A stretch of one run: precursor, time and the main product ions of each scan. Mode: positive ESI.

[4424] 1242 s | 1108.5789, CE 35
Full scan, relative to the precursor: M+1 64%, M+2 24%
1090.4146 100
1048.4259 999
1030.5454 112
1001.4139 36
634.2943 12
592.4780 11
472.3387 11
430.3792 18
412.4295 23

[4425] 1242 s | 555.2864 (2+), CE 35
734.2927 68
692.3604 41
679.9852 117
583.4001 41
580.3876 41
549.1493 133
541.4661 91
538.4229 96
537.6702 404
533.3173 96
526.6896 77
499.4865 84
492.0689 46
489.9227 56
423.3419 41
421.3953 49
407.2312 200
394.4923 999
392.4173 67
387.4861 43
380.1617 42
374.3708 54
369.8666 56
365.2047 37
361.5965 43
344.2410 58
284.0320 66
182.2108 48

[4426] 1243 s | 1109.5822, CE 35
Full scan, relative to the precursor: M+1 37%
1091.4031 82
1049.3981 999
1031.5676 78
1030.8406 16
1002.4607 21

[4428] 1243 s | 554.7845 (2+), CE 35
733.8733 223
733.0853 369
691.2835 419
673.9655 287
665.2114 349
576.1520 999
542.9366 492
539.2546 321
538.2374 999
534.1157 532
530.1696 284
526.5255 202
525.2182 183
495.1503 380
491.2895 321
488.4496 244
473.3992 184
465.5364 223
457.2261 166
455.7117 166
445.3052 212
427.6781 162
408.2133 327
392.3855 584
381.2846 481
379.3616 254
355.3827 245
341.8518 230

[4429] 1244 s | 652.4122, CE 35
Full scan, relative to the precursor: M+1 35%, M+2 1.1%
634.3921 84
592.3570 999
574.4058 110
545.2838 57
435.3077 10

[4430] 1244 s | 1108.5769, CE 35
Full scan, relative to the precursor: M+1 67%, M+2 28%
1090.4661 86
1048.4189 999
1030.5449 96
1001.3789 29
574.4973 14
430.3883 16
412.3889 15

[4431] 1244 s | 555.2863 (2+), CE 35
683.4681 180
636.2937 73
583.4733 59
572.7255 103
544.7106 293
542.9265 240
541.4722 76
538.3069 654
537.6086 522
531.2687 86
529.3593 123
528.0840 254
522.4587 89
494.0613 90
481.9796 118
473.8531 111
464.9661 114
407.2642 279
394.3643 999
393.1816 56
378.1652 87
376.5454 122
365.5468 78
362.2324 88
261.2126 62
256.2000 140
218.0966 57
199.2268 92

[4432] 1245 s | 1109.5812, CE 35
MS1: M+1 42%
1091.5177 108
1049.4609 999
1048.7170 124
1031.5995 103
1002.4019 32
430.3912 11
413.3974 11
412.3934 14

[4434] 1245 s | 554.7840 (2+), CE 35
822.3701 296
758.1435 249
748.5165 423
703.1021 484
682.8475 882
632.8483 999
623.2512 249
613.9549 360
580.2074 586
577.7997 314
548.4031 368
543.7598 328
540.2486 338
539.0696 697
538.3530 930
537.0541 243
536.2887 676
534.2510 457
526.5925 496
509.1453 328
497.7227 243
495.7930 511
452.0431 514
443.2940 251
395.3311 322
383.3224 395
362.9477 262
250.8976 336

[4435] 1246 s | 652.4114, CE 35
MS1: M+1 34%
634.3469 76
592.3995 999
574.3582 112
545.2327 61
435.2794 13

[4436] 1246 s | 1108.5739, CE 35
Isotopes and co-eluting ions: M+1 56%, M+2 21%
1090.4902 78
1048.4557 999
1030.4526 104
1001.3914 21
916.4827 13
430.2505 15
412.5003 12

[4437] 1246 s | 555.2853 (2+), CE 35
765.3537 123
747.9869 173
692.4893 200
659.4703 143
656.7686 196
643.5518 344
636.4368 353
583.6617 125
565.4999 155
538.4011 536
537.7881 359
536.8735 135
534.8535 682
532.1720 270
528.5200 525
527.3283 159
523.8587 205
519.3849 150
440.3229 159
416.1198 125
407.1793 606
405.8738 129
394.4024 999
392.9924 262
383.8455 379
373.1693 190
294.2421 204
211.2758 123

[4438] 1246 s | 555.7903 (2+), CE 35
739.5886 260
706.7437 200
637.4421 399
634.3979 344
624.3417 182
605.2900 346
549.1655 232
539.4507 212
538.4133 491
537.2044 999
535.9438 323
526.4796 191
516.9061 384
509.4630 187
505.3488 378
490.8989 412
459.3187 242
435.3998 195
427.3109 286
423.0122 705
407.3531 331
394.4460 988
393.1002 207
382.8966 304
376.4136 406
365.3574 274
255.3134 245
251.3801 187

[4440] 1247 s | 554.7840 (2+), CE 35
821.9799 430
748.0790 579
734.1795 302
727.6181 215
726.7728 206
691.1226 634
684.6407 253
681.9644 391
673.9312 286
670.2675 225
632.6962 728
610.5034 223
576.0004 685
548.0733 339
538.2916 337
537.4324 356
536.2724 999
533.9714 382
533.0573 259
518.3873 245
511.1382 326
501.3257 262
481.4179 309
433.6125 477
427.2399 281
417.7521 321
407.2973 366
392.2867 245

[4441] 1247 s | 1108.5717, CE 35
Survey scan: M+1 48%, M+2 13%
1090.5919 70
1089.8938 10
1048.4370 999
1030.4700 92
1001.3734 36
430.3747 20

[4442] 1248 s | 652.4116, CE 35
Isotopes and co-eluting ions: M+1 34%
634.3691 87
592.4256 999
577.1223 11
574.3848 127
545.3168 72
435.3468 11

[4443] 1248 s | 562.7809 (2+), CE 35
857.6267 98
799.3909 122
690.6757 142
685.5554 128
553.7662 374
546.0107 100
544.2717 679
542.8137 108
534.5649 225
533.6018 999
502.3422 102
497.7739 135
489.3051 147
475.2283 468
466.1260 166
435.7181 140
433.1302 182
432.2039 438
430.2079 135
400.4509 368
399.5001 216
398.5453 101
395.3505 114
381.7743 161
370.3162 178
273.4127 114
256.1497 105
178.2773 112

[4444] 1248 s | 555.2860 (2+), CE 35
802.0942 366
739.6350 210
734.7852 202
694.4684 271
687.6529 198
683.4008 292
631.0921 298
546.3148 179
542.9396 952
538.3492 999
537.4869 249
536.8590 556
534.9339 239
517.2318 333
514.3393 177
501.5347 257
492.2692 334
490.4406 202
484.8427 323
483.7991 171
462.7014 306
458.4293 208
457.3372 256
447.2092 165
432.4182 165
423.0460 508
407.2195 428
376.6480 285

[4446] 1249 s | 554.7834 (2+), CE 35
1058.3018 176
822.2964 222
733.7196 298
702.4404 397
691.3439 345
677.2280 224
631.5928 193
622.6279 275
577.3075 172
548.0406 426
545.4893 204
542.4611 315
538.4826 737
536.2225 999
532.9695 186
528.6940 303
517.2285 256
492.2093 176
489.7007 156
489.0225 166
482.4283 175
473.0079 197
457.5389 203
451.9577 169
427.2153 274
423.0497 148
393.4402 158
392.2073 267

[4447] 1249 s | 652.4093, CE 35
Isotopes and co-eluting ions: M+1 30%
634.3202 86
592.4196 999
574.3646 126
545.3549 67
435.1859 12

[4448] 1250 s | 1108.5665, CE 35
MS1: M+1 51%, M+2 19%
1090.5383 84
1048.4309 999
1030.4509 103
1001.3220 24
592.5209 13
430.3188 16
412.4160 18

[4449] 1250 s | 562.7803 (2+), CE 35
856.5342 120
553.6400 167
548.9151 248
546.1877 178
545.2108 142
544.1326 565
534.2924 386
533.4857 999
531.5713 222
526.0655 83
521.1047 102
481.0601 132
475.2169 243
466.0801 81
436.2737 94
433.3058 98
432.3569 678
414.0448 141
400.8919 204
400.2261 260
382.2030 211
370.0869 113
364.2322 263
336.2483 101
307.1922 92
256.3269 299
255.2213 125
210.2128 105

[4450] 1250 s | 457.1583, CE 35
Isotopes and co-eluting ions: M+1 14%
449.4089 543
442.5340 378
440.3839 236
439.2812 999
438.4305 495
436.4255 99
428.3052 87
425.2522 237
415.4368 462
404.1709 88
397.3746 613
396.2369 159
367.4509 129
337.0929 99
329.2663 163
325.1168 273
317.1431 96
313.0892 217
310.9608 122
307.2353 113
305.0526 107
301.3762 67
295.2872 421
289.0715 237
261.9034 334
256.1679 138
196.0057 91
162.9673 145

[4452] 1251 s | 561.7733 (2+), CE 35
808.0228 140
579.2057 207
549.4872 283
544.2991 362
543.2350 648
533.1851 604
531.3712 239
505.9777 193
505.1935 156
502.5854 268
496.5261 228
489.2116 168
483.4079 201
474.4410 700
467.7081 142
437.8934 153
435.0826 150
432.2602 639
399.4189 999
398.5806 430
397.5802 154
390.8075 161
381.3532 217
357.8646 167
283.6748 190
273.2875 455
255.3352 987
239.2279 172

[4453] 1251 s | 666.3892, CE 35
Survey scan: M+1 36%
648.4263 69
606.3232 999
588.4290 12
577.2577 42
545.3474 14
519.3379 14
507.2109 21
435.2898 23
273.3076 21
255.2042 12

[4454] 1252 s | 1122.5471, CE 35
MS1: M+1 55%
1104.4430 205
1062.4232 999
1044.4109 27
990.4705 57
972.5333 24
960.4766 20
930.4717 85
900.2340 24
768.4246 28
738.3147 11
666.4856 48
648.3466 10
606.3888 128
588.3190 10
577.0487 13
504.2661 73
486.3174 21
444.3505 338
426.3552 57
415.2114 20

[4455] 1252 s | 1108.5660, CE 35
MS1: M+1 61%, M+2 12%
1090.4496 76
1048.4727 999
1030.4839 95
1001.3350 24
916.4752 11
430.5135 11
412.4528 19
383.3262 12

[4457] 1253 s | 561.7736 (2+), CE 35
551.0576 200
544.2479 155
543.1204 216
522.9876 174
515.7773 159
495.8923 179
486.2897 101
477.1880 208
475.8172 179
474.3358 111
470.5841 100
464.5882 138
448.0374 141
432.0925 140
400.5139 207
399.3091 282
397.4067 193
379.4871 127
363.4368 115
336.3118 168
316.5592 163
310.0233 89
301.7620 214
273.3296 261
255.2768 999
232.9103 95
215.1109 121
214.0154 151

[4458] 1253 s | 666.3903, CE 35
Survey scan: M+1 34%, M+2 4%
648.3542 73
606.3467 999
588.4805 11
577.2339 41
545.3715 12
519.2658 17
507.2845 20
444.2598 10
435.2741 21
273.2461 21
255.2258 12

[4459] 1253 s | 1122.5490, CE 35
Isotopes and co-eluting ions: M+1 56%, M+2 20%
1104.4867 181
1062.4065 999
1044.4587 21
1001.4752 14
990.3459 50
972.4332 35
960.5927 11
930.4537 110
900.2782 31
768.4898 17
738.4243 15
666.3615 33
606.3165 137
588.1960 14
519.0350 11
504.2835 55
486.4553 20
444.3678 231
435.1689 14
426.4618 51
415.2233 16

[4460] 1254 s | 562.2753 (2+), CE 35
994.6907 220
735.4596 250
673.0433 227
655.7651 514
549.5261 858
544.1548 999
533.4990 400
525.6237 587
524.3840 538
502.3274 419
492.6945 204
481.7682 236
474.6470 574
445.1263 188
437.1191 309
411.4210 307
400.3823 915
399.2767 257
388.2064 497
382.7676 222
381.5873 325
377.0153 210
365.2780 404
339.2100 215
274.2581 219
271.4003 199
256.3701 199
255.3066 641

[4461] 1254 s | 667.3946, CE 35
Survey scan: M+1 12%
649.3189 68
607.2733 999
589.3851 16
578.3228 35
546.3191 11
520.3076 14
508.3411 17
436.2371 13
435.2437 10
274.3065 14
273.1419 11

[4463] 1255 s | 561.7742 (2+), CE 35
940.6786 109
545.2205 543
544.4412 751
543.2438 138
538.8436 350
533.1527 164
526.7949 201
525.9372 135
495.1289 365
474.3273 140
467.1592 171
435.2182 334
408.1897 107
399.4405 999
398.2796 185
381.3591 270
364.3346 195
287.2510 135
274.2127 153
273.2151 459
272.1874 112
256.3530 203
255.2582 922
253.2076 187
243.9502 110
225.4000 232
217.1497 159
187.1000 149

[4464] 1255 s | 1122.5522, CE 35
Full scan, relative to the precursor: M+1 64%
1104.5112 160
1062.4309 999
1044.6084 23
990.4679 63
972.5190 38
930.4080 88
900.2495 22
768.3744 12
738.4281 11
666.4207 27
648.4235 15
606.4868 100
605.8342 17
588.4561 13
577.2225 15
504.4033 57
486.4207 21
444.3653 267
426.4318 40
415.1904 21

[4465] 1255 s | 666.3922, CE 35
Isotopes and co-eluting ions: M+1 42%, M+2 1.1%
648.2881 67
606.3150 999
588.3766 14
577.1951 30
545.1915 19
519.2927 21
507.1511 28
435.2200 25
273.2336 27
255.2946 18

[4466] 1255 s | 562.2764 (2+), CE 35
680.7016 108
545.5331 189
544.3621 873
534.3242 260
533.1832 580
530.4569 460
519.1906 723
512.8142 177
508.6436 114
503.3765 80
474.8502 370
435.2723 162
432.0813 251
415.7460 337
400.4440 951
399.6021 339
382.1016 106
364.5968 226
363.6933 142
343.0675 114
318.9279 110
307.7105 159
292.2963 88
273.2788 518
256.1288 125
255.2538 999
213.0894 253
200.2129 138

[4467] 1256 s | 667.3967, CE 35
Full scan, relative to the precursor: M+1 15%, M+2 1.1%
649.4048 62
607.2565 999
589.3398 16
578.0811 38
546.2789 12
520.4234 18
519.7784 11
508.2899 13
436.2264 14
274.2848 12
273.2494 13
256.2898 11

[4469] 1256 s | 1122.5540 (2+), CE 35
1104.4059 188
1062.3396 999
1044.4607 20
990.3003 54
972.4313 51
960.1707 15
930.4489 124
900.2878 38
768.1328 12
666.4645 27
606.3815 117
577.1307 12
504.3063 77
486.2859 28
444.2791 304
435.2534 14
426.4249 39
414.9922 13
357.3101 12

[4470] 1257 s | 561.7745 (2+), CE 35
1043.5637 140
544.5147 999
543.0435 196
533.4681 436
518.7239 80
502.5620 379
489.3602 111
409.2812 88
400.5405 447
399.3590 730
398.4877 446
384.0625 257
381.2380 326
380.2278 116
367.1934 127
350.1138 43
309.0654 35
302.8452 381
273.2441 624
272.1378 226
257.0366 123
256.2358 142
255.3358 442
246.0627 84
239.2122 31
234.3227 184
214.8983 72
173.2454 68

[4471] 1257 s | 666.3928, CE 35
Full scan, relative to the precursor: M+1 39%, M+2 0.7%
648.4577 67
606.3445 999
588.3712 14
577.1935 48
545.3347 19
519.3498 24
507.3378 15
435.2059 27
273.3286 26
255.2778 15

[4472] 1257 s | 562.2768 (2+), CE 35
856.6309 51
547.3463 201
544.4468 999
533.1009 271
530.4798 42
519.0424 155
502.3089 192
412.4516 198
409.1685 124
401.5255 123
400.3487 391
398.3402 104
386.2819 67
380.8702 71
349.5563 124
317.5781 51
281.4290 81
273.4395 309
255.2399 38
185.5256 67
178.2983 51
176.0334 32
172.9958 32
168.3182 58
159.2751 181

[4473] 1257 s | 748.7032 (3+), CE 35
731.5220 706
730.4422 828
653.3350 389
651.4574 155
626.2404 230
618.2728 162
609.4078 525
601.6984 194
588.5741 999
587.4416 772
580.0996 659
539.3392 442
520.3685 395
484.3781 993
480.4955 240
468.4111 527
466.3671 278
464.4225 284
455.3433 649
452.1006 363
444.3768 415
443.6249 521
426.7056 278
379.6474 346
352.4446 438
285.2913 405
279.1456 652
271.9807 673

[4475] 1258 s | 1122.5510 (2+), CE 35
1104.6062 126
1103.9713 13
1062.3428 999
1044.4758 24
1001.3169 14
990.4480 71
972.3689 18
960.4766 14
930.4248 87
900.4950 14
768.3757 22
666.3356 27
606.4224 172
588.5114 10
577.1976 10
504.4315 72
486.3964 16
444.4135 264
426.4800 52
415.2503 18

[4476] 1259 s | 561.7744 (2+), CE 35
550.9339 358
547.2134 164
546.4114 194
544.3097 448
543.3397 284
519.3881 172
497.0545 144
486.3271 100
474.1454 121
422.4484 84
407.1987 200
400.3015 95
399.2737 999
397.3634 189
381.2935 624
377.9296 163
368.0401 519
363.4966 138
349.1387 156
310.3129 81
273.1945 160
271.3680 122
262.0610 150
260.2296 103
255.3163 230
227.2631 192
196.9345 80
171.4447 103

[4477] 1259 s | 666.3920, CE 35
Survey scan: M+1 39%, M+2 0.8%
648.2912 59
606.3565 999
588.3599 12
577.1815 39
545.2159 16
519.2556 24
507.2922 21
435.3199 21
273.3226 26

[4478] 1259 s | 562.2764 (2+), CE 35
994.8726 35
544.3468 999
533.7750 231
533.1470 90
530.3904 54
519.2213 37
506.1474 140
502.0056 212
497.9602 138
476.3851 23
475.0612 34
434.7555 93
408.3560 50
401.3995 47
400.5983 734
399.5503 353
398.2701 201
382.5194 25
381.6605 172
380.1208 18
364.9965 81
357.2549 49
256.2884 192
255.5226 84
204.3092 38
171.2859 203

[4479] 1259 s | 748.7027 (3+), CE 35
1267.8947 455
772.6813 475
739.3231 724
732.8485 455
731.1841 492
730.4423 643
718.8668 516
713.5740 369
700.0325 331
673.7177 475
667.6825 999
620.6427 331
618.2535 463
598.4532 602
589.8675 413
585.6978 741
574.7130 469
572.6361 825
567.5095 369
550.4168 331
542.6982 429
532.1636 786
520.1871 582
515.5388 355
510.5994 646
489.0305 397
396.4373 685
378.2531 370

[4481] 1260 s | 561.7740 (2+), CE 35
718.7941 720
678.2859 145
553.3834 239
544.6170 283
543.8760 304
543.1517 616
533.4370 683
531.5598 133
530.6509 279
526.6915 378
501.3719 190
497.5268 333
482.9416 200
477.3788 320
472.3725 299
435.3287 396
429.6654 138
406.0623 116
400.3340 629
399.4166 999
349.1995 282
311.4008 260
289.1397 182
273.3939 219
256.2912 215
255.0970 599
239.2123 121
215.5354 273

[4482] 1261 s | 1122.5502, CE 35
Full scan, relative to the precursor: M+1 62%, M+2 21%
1104.4229 193
1062.4089 999
1044.4670 26
1001.3969 15
990.4750 54
972.4363 33
960.4001 21
942.3015 11
930.4315 89
900.4076 38
768.2888 13
666.4031 29
648.3396 11
606.3789 99
504.4118 42
486.4762 26
444.3934 292
435.2726 18
426.4226 43
415.3086 15
408.2896 13

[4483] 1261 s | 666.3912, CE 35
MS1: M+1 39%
648.3972 61
606.3477 999
588.2830 14
577.1501 38
545.3304 19
519.2725 20
507.2060 21
435.3083 22
273.3096 22
255.2730 16

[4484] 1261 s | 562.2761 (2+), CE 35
995.0720 172
769.9527 266
768.4608 333
553.8461 218
544.6320 999
542.5400 250
533.5060 226
515.4310 380
502.4632 287
501.2866 380
478.4859 169
448.3863 146
435.6840 195
405.2397 417
400.3657 902
399.5305 540
382.4574 495
362.2449 121
330.7514 310
311.3019 180
302.6300 124
273.2807 187
257.3867 380
255.1842 965
213.1576 148
200.2028 152
196.9763 303
160.0146 173

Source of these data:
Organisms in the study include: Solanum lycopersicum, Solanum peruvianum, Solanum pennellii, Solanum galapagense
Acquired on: LTQ-FT (Thermo Fisher Scientific)
Run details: organism: Solanum peruvianum; cultivar: LA3858; tissue: fruit
Dataset: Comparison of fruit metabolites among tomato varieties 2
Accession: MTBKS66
